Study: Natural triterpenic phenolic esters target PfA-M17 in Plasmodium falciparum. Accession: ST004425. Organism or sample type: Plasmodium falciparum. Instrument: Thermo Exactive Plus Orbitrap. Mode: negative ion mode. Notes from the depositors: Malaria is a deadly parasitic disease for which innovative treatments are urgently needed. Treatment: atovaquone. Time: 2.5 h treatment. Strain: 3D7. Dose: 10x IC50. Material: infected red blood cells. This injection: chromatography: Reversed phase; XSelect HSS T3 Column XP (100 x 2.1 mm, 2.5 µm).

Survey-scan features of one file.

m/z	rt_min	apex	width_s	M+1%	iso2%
155.001	0.10	8.6e5	7	-	-
96.969	0.10	5.8e5	7	-	-
116.928	0.14	7.3e5	6	-	-
96.969	0.25	5.5e5	6	-	-
96.969	0.38	5.4e5	7	-	-
116.928	0.51	9.8e5	6	-	-
155.001	0.51	8.6e5	38	-	-
174.956	0.52	1.5e6	9	-	-
116.928	0.59	9.9e5	5	-	-
96.969	0.60	5.6e5	9	-	-
174.956	0.68	1.5e6	13	-	-
96.969	0.69	5.6e5	14	-	-
116.928	0.78	1.1e6	8	-	-
236.992	0.81	1.1e6	4	4	15
176.980	0.81	5.5e5	4	5	42
343.036	0.82	4.4e6	4	29	31
202.026	0.83	4.7e6	4	1	5
425.039	0.83	5.3e5	4	31	23
169.048	0.85	7.1e5	2	-	-
284.028	0.85	5.5e5	5	30	12
365.030	0.86	3.1e6	6	13	15
447.034	0.86	2.6e6	6	16	12
529.036	0.86	7.7e5	6	26	13
119.035	0.89	4.5e5	4	-	-
143.020	0.90	9.9e5	4	-	-
174.956	0.90	5.5e5	17	-	-
145.098	0.92	4.7e5	6	-	-
141.014	0.94	9.2e5	5	-	-
119.035	0.98	4.8e5	5	-	-
141.024	1.02	5.6e5	3	-	-
223.014	1.03	4.7e5	13	-	-
141.005	1.05	6.3e5	6	-	-
141.029	1.05	5.4e5	3	-	-
158.988	1.07	9.6e5	9	-	-
119.035	1.07	5.7e5	6	-	-
201.025	1.11	1.5e6	10	-	-
140.994	1.11	4.8e5	10	-	-
141.026	1.13	9.2e5	11	-	-
140.778	1.13	5.2e5	5	-	-
141.004	1.14	9.6e5	3	-	-
141.028	1.14	9.3e5	3	-	-
145.098	1.15	8.2e5	14	-	-
463.007	1.15	5.0e5	23	28	24
141.063	1.16	8.6e5	3	-	-
723.023	1.16	5.1e5	13	-	-
158.988	1.17	1.8e6	6	-	-
143.020	1.19	4.3e6	2	-	-
145.097	1.20	1.0e6	3	6	-
223.025	1.20	8.8e5	13	-	-
553.036	1.20	6.5e5	13	-	-
797.039	1.20	1.6e6	22	25	-
227.101	1.21	1.2e6	8	10	-
764.024	1.21	7.5e5	13	-	-
772.012	1.21	6.8e5	11	-	-
145.097	1.22	9.7e5	5	-	-
141.011	1.22	6.6e5	11	10	-
127.001	1.22	5.7e5	6	-	-
305.015	1.22	5.6e5	10	-	-
665.985	1.22	4.5e5	9	-	-
154.062	1.23	1.0e6	5	-	-
140.778	1.23	8.9e5	5	-	-
336.970	1.24	2.9e6	7	9	16
169.048	1.24	1.9e6	14	-	-
102.056	1.24	6.4e5	2	-	-
251.050	1.24	4.8e5	15	16	-
731.010	1.25	4.7e6	12	22	6
418.973	1.25	3.6e6	7	12	12
500.976	1.25	3.4e6	7	-	-
582.979	1.25	3.4e6	9	16	13
664.982	1.25	2.8e6	9	-	-
254.967	1.25	4.9e5	9	-	-
598.953	1.25	4.6e5	8	22	-
746.984	1.26	1.7e6	13	23	-
680.955	1.26	5.0e5	9	-	-
762.958	1.26	4.6e5	10	-	-
186.038	1.27	2.2e6	2	-	-
348.064	1.27	1.7e6	3	11	-
430.067	1.27	1.0e6	3	-	-
512.070	1.27	5.4e5	3	-	-
364.038	1.27	4.7e5	3	-	-
236.065	1.28	4.7e6	4	9	-
102.056	1.28	3.9e6	3	5	-
173.104	1.28	3.1e6	4	6	-
266.061	1.28	2.1e6	3	11	-
255.107	1.28	1.2e6	4	10	-
318.067	1.28	9.2e5	3	14	-
156.027	1.29	3.2e6	3	4	-
213.049	1.29	3.1e6	3	7	-
295.051	1.29	9.0e5	2	-	-
252.046	1.29	8.7e5	2	-	-
268.041	1.29	8.7e5	2	-	-
238.030	1.29	7.3e5	3	-	-
320.033	1.29	7.1e5	3	-	-
334.049	1.29	6.8e5	2	-	-
391.070	1.29	6.5e5	2	-	-
350.044	1.29	6.1e5	3	-	-
170.043	1.30	4.5e6	3	5	-
401.096	1.30	3.7e6	2	14	-
200.053	1.30	2.1e6	2	7	-
321.079	1.30	1.9e6	2	12	-
483.099	1.30	1.6e6	2	-	-
309.067	1.30	1.4e6	3	-	-
335.068	1.30	1.2e6	3	-	-
217.002	1.30	8.8e5	3	-	-
417.071	1.30	6.2e5	2	-	-
212.053	1.30	5.0e5	2	-	-
268.103	1.31	4.0e6	2	10	-
405.141	1.31	2.0e6	3	14	-
364.115	1.31	1.8e6	2	-	-
348.120	1.31	1.6e6	2	-	-
254.087	1.31	1.5e6	2	-	-
113.035	1.31	1.4e6	3	5	-
334.125	1.31	1.1e6	2	-	-
127.051	1.31	1.0e6	2	6	-
391.126	1.31	1.0e6	3	-	-
378.131	1.31	1.0e6	3	13	-
334.105	1.31	8.6e5	2	-	-
143.034	1.31	7.6e5	2	-	-
282.119	1.31	6.8e5	2	-	-
269.087	1.31	5.6e5	5	-	-
181.071	1.31	5.5e5	2	-	-
272.086	1.31	5.2e5	2	-	-
579.173	1.31	5.1e5	2	16	-
414.142	1.31	4.7e5	2	-	-
325.124	1.32	4.5e6	2	11	-
298.113	1.32	4.4e6	2	-	-
155.001	1.32	1.7e6	5	-	-
311.109	1.32	1.7e6	3	9	17
392.160	1.32	1.4e6	3	-	-
214.048	1.32	9.0e5	4	-	-
168.042	1.32	6.6e5	2	-	-
175.072	1.32	6.3e5	3	-	-
128.035	1.32	5.6e5	6	-	-
513.144	1.32	5.2e5	5	15	15
316.116	1.32	4.7e5	6	-	-
310.113	1.32	4.6e5	6	-	-
130.050	1.33	4.3e6	7	-	-
369.144	1.33	2.8e6	5	13	6
238.088	1.33	2.1e6	7	-	-
333.078	1.33	2.0e6	5	8	8
89.024	1.33	1.6e6	3	-	-
119.035	1.33	1.6e6	4	-	-
185.092	1.33	6.0e5	5	15	-
236.572	1.33	4.7e5	6	-	-
140.011	1.34	4.1e6	2	-	-
713.287	1.34	9.3e5	5	31	9
735.269	1.34	6.7e5	4	30	14
215.103	1.34	5.7e5	7	-	-
507.185	1.34	5.0e5	5	23	-
146.065	1.35	1.2e6	7	4	-
180.059	1.35	1.2e6	5	22	-
89.024	1.36	2.0e6	5	-	-
104.035	1.36	1.9e6	2	-	-
119.035	1.36	1.8e6	4	5	-
419.169	1.36	9.8e5	6	18	-
161.045	1.37	1.8e6	9	10	-
237.096	1.37	1.7e6	8	9	35
477.175	1.37	1.6e6	6	18	4
658.254	1.37	1.3e6	6	24	7
143.034	1.37	1.1e6	8	-	-
236.992	1.37	7.9e5	5	-	-
237.191	1.37	6.7e5	5	10	-
113.035	1.37	4.8e5	6	-	-
237.086	1.38	3.0e6	2	-	-
104.035	1.38	1.5e6	3	-	-
113.024	1.38	1.1e6	11	8	-
101.024	1.38	7.9e5	7	-	-
237.190	1.38	7.3e5	5	9	-
616.207	1.38	5.7e5	6	20	8
237.117	1.39	7.0e5	4	-	-
328.127	1.39	6.3e5	10	13	-
600.219	1.39	4.8e5	6	22	-
422.142	1.40	1.1e6	9	-	-
368.160	1.40	6.3e5	5	13	-
320.074	1.41	2.2e6	10	-	-
313.127	1.41	6.2e5	7	-	-
89.024	1.42	1.5e6	9	-	-
130.062	1.42	1.3e6	6	4	-
458.180	1.42	8.7e5	7	21	6
561.175	1.42	6.5e5	10	16	-
215.032	1.42	5.3e5	13	-	-
101.024	1.42	5.3e5	11	-	-
286.080	1.42	5.2e5	10	-	-
281.030	1.43	9.3e5	14	9	-
425.145	1.44	9.4e5	14	13	-
323.077	1.45	2.5e6	14	-	-
387.143	1.45	4.6e5	6	21	-
297.121	1.46	9.1e5	7	13	-
272.090	1.47	7.5e5	14	-	-
294.119	1.48	1.7e6	7	12	-
400.091	1.49	5.8e5	15	-	-
154.062	1.51	8.3e5	16	8	-
196.058	1.51	6.1e5	12	11	-
222.014	1.59	1.9e6	11	-	-
324.082	1.59	1.4e6	12	8	-
116.071	1.59	1.3e6	2	-	-
296.134	1.65	2.0e6	6	11	2
279.072	1.65	5.0e5	6	-	-
299.137	1.66	1.7e6	6	11	-
376.151	1.66	6.3e5	7	14	5
255.132	1.67	2.9e6	5	11	1
117.075	1.69	1.5e6	6	9	-
280.077	1.69	9.4e5	8	12	-
497.185	1.69	5.3e5	8	20	-
214.048	1.69	5.1e5	8	8	8
128.071	1.70	3.0e6	2	-	-
211.001	1.70	1.4e6	9	6	-
271.022	1.70	1.0e6	10	9	2
116.928	1.71	7.4e5	16	-	-
267.132	1.75	6.9e5	6	12	-
210.074	1.77	4.6e6	8	9	1
129.075	1.77	1.7e6	7	3	-
87.045	1.78	4.7e6	2	-	-
279.132	1.78	5.3e5	5	12	-
292.077	1.79	8.5e5	8	11	-
87.045	1.82	4.7e6	2	-	-
156.990	1.86	2.1e6	25	-	-
173.092	1.87	1.0e6	7	8	-
156.990	1.92	2.2e6	4	5	1
174.956	1.93	6.7e5	37	-	-
168.066	1.94	2.7e6	12	10	1
305.022	1.98	1.8e6	41	9	2
223.019	1.99	4.7e6	50	7	1
148.043	1.99	4.4e6	2	2	-
156.990	1.99	2.1e6	17	-	-
387.025	1.99	5.6e5	38	11	-
116.928	2.01	1.2e6	19	-	-
312.049	2.06	1.1e6	8	9	4
150.039	2.06	1.0e6	7	5	-
319.076	2.06	7.2e5	5	10	10
174.956	2.06	6.5e5	11	-	-
409.098	2.07	1.3e6	20	-	-
87.045	2.08	4.6e6	4	-	-
149.047	2.13	4.6e5	4	-	-
116.928	2.18	1.3e6	5	-	-
335.089	2.18	9.1e5	4	10	4
156.990	2.23	1.9e6	9	-	-
217.119	2.26	5.8e5	13	11	-
500.235	2.27	4.6e5	7	22	3
87.045	2.30	4.8e6	3	-	-
116.928	2.31	1.3e6	2	-	-
174.956	2.35	6.6e5	12	-	-
156.990	2.37	1.8e6	10	-	-
87.045	2.42	4.7e6	2	-	-
201.025	2.42	5.0e5	51	13	14
96.969	2.42	4.7e5	16	-	-
217.002	2.44	1.4e6	45	7	2
130.087	2.46	1.3e6	2	-	-
155.001	2.47	6.5e5	20	-	-
87.045	2.48	4.7e6	2	-	-
116.928	2.49	1.4e6	5	-	-
131.090	2.49	1.1e6	2	-	-
174.956	2.50	7.1e5	7	-	-
87.045	2.51	4.6e6	4	-	-
294.093	2.52	9.0e5	17	12	-
213.093	2.53	6.9e5	4	11	-
228.064	2.54	6.3e5	6	-	-
365.166	2.54	4.7e5	9	17	-
226.075	2.55	1.1e6	8	-	-
333.048	2.55	1.0e6	6	13	-
299.137	2.55	4.7e5	6	13	-
174.956	2.56	8.3e5	3	-	-
87.045	2.57	4.6e6	4	-	-
261.181	2.57	1.7e6	5	15	-
436.239	2.58	5.6e5	6	22	-
130.084	2.59	1.0e6	8	-	-
130.089	2.59	9.4e5	5	9	53
87.045	2.60	4.2e6	4	-	-
87.045	2.66	4.3e6	2	-	-
203.067	2.66	1.5e6	9	8	2
156.990	2.66	9.4e5	11	-	-
174.956	2.70	1.0e6	24	-	-
155.001	2.70	5.4e5	12	-	-
253.086	2.72	5.1e5	2	-	-
190.054	2.75	4.5e5	5	-	-
150.042	2.76	1.7e6	6	7	-
228.064	2.76	4.9e5	8	-	-
283.163	2.77	4.3e6	6	14	1
181.070	2.77	7.8e5	2	-	-
96.969	2.78	4.7e5	23	-	-
261.181	2.79	2.5e6	6	13	-
226.075	2.79	1.1e6	9	8	4
311.160	2.82	2.1e6	6	17	2
333.142	2.82	1.8e6	8	16	-
219.061	2.82	4.9e5	5	-	-
87.045	2.83	4.4e6	11	-	-
233.077	2.83	6.9e5	8	9	-
260.088	2.83	4.9e5	8	12	-
130.090	2.84	7.7e5	6	-	-
383.121	2.85	2.1e6	6	19	2
361.140	2.85	1.9e6	6	21	2
276.054	2.87	5.4e5	9	12	-
203.067	2.88	1.6e6	10	-	-
201.124	2.88	1.2e6	6	10	-
262.069	2.89	1.9e6	9	13	1
246.072	2.89	7.3e5	9	8	-
87.045	2.91	4.3e6	4	-	-
219.061	2.92	1.3e6	10	8	2
135.031	2.93	1.5e6	2	-	-
131.090	2.94	1.4e6	4	-	-
87.045	2.96	4.3e6	4	-	-
116.928	2.96	1.7e6	3	-	-
146.045	2.96	1.6e6	2	-	-
217.002	2.96	1.3e6	13	7	-
223.019	2.96	8.3e5	10	7	-
155.001	2.99	5.7e5	21	-	-
87.045	3.00	4.2e6	4	-	-
217.033	3.01	1.5e6	5	7	-
128.035	3.01	1.9e6	2	-	-
136.034	3.01	1.0e6	6	2	-
92.025	3.01	4.8e5	7	5	-
293.051	3.01	4.8e5	4	11	-
87.045	3.03	4.3e6	5	-	-
304.065	3.03	9.5e5	5	12	-
375.151	3.03	5.1e5	13	17	-
134.047	3.03	4.5e5	5	7	-
102.056	3.04	6.5e5	2	-	-
146.042	3.04	4.8e5	2	-	-
228.048	3.05	2.1e6	7	9	-
168.027	3.05	9.3e5	8	7	-
174.956	3.05	6.9e5	5	-	-
160.935	3.05	5.4e5	6	-	-
130.087	3.06	2.0e6	2	-	-
116.928	3.06	2.0e6	7	-	-
337.062	3.08	9.0e5	13	11	-
130.087	3.09	1.4e6	3	-	-
160.935	3.09	4.6e5	3	-	-
146.042	3.10	1.6e6	5	-	-
102.056	3.10	1.5e6	3	-	-
146.094	3.10	5.6e5	3	-	-
484.115	3.11	4.9e5	12	16	-
145.997	3.12	5.8e5	3	-	-
146.034	3.12	5.4e5	2	-	-
130.087	3.13	8.1e5	5	-	-
174.956	3.13	7.9e5	6	-	-
229.082	3.13	6.8e5	2	-	-
331.054	3.14	6.9e5	14	-	-
146.032	3.16	1.1e6	4	-	-
146.053	3.16	8.7e5	6	-	-
146.021	3.16	4.6e5	3	-	-
102.056	3.18	2.3e6	5	-	-
245.970	3.19	8.4e5	14	-	-
244.022	3.20	6.6e5	29	-	-
147.044	3.22	1.0e6	2	-	-
119.035	3.23	4.8e5	19	-	-
147.042	3.25	1.2e6	6	-	-
102.056	3.26	3.3e6	5	5	-
129.038	3.26	1.4e6	15	13	-
145.794	3.26	6.6e5	7	9	-
243.098	3.27	3.6e6	11	12	2
102.056	3.29	3.4e6	7	-	-
87.045	3.31	4.6e6	3	-	-
145.794	3.37	4.6e5	6	-	-
373.208	3.38	1.4e6	8	18	-
398.117	3.38	1.2e6	10	15	-
168.027	3.38	5.3e5	2	-	-
146.058	3.38	5.0e5	4	-	-
87.045	3.39	4.2e6	4	-	-
147.042	3.40	5.0e5	3	-	-
87.045	3.41	4.2e6	3	-	-
141.017	3.42	2.3e6	5	-	-
87.045	3.44	3.8e6	4	-	-
141.017	3.47	3.4e6	4	-	-
168.027	3.47	1.0e6	5	-	-
168.027	3.51	9.8e5	10	6	-
228.048	3.52	2.2e6	17	-	-
174.956	3.54	6.3e5	17	-	-
130.087	3.54	5.0e5	26	8	-
141.017	3.55	4.4e6	2	-	-
87.045	3.55	4.1e6	6	-	-
116.928	3.56	1.2e6	7	-	-
250.030	3.56	5.3e5	13	9	-
87.045	3.59	4.0e6	2	-	-
87.045	3.61	4.1e6	2	-	-
132.030	3.62	1.6e6	2	-	-
155.001	3.63	7.0e5	20	-	-
87.045	3.64	4.3e6	6	-	-
237.087	3.64	1.3e6	6	12	-
223.019	3.64	6.7e5	13	7	2
217.002	3.65	1.7e6	21	-	-
156.990	3.65	5.1e5	15	-	-
201.025	3.67	5.0e5	20	-	-
137.040	3.71	1.7e6	4	-	-
88.040	3.71	9.3e5	3	-	-
87.045	3.72	4.1e6	5	-	-
214.033	3.80	2.1e6	30	7	2
250.092	3.80	8.6e5	14	11	-
87.045	3.81	3.9e6	8	4	2
88.040	3.81	2.2e6	3	4	-
133.033	3.82	3.4e6	7	17	-
115.003	3.82	1.6e6	7	-	-
88.040	3.84	2.3e6	3	-	-
137.040	3.85	4.3e6	2	-	-
88.040	3.90	3.1e6	5	-	-
115.003	3.90	2.3e6	6	-	-
116.928	3.90	1.0e6	4	-	-
133.033	3.94	4.8e6	14	16	-
87.045	3.94	3.9e6	6	-	-
88.040	3.94	3.5e6	6	3	-
292.059	3.96	1.0e6	18	4	2
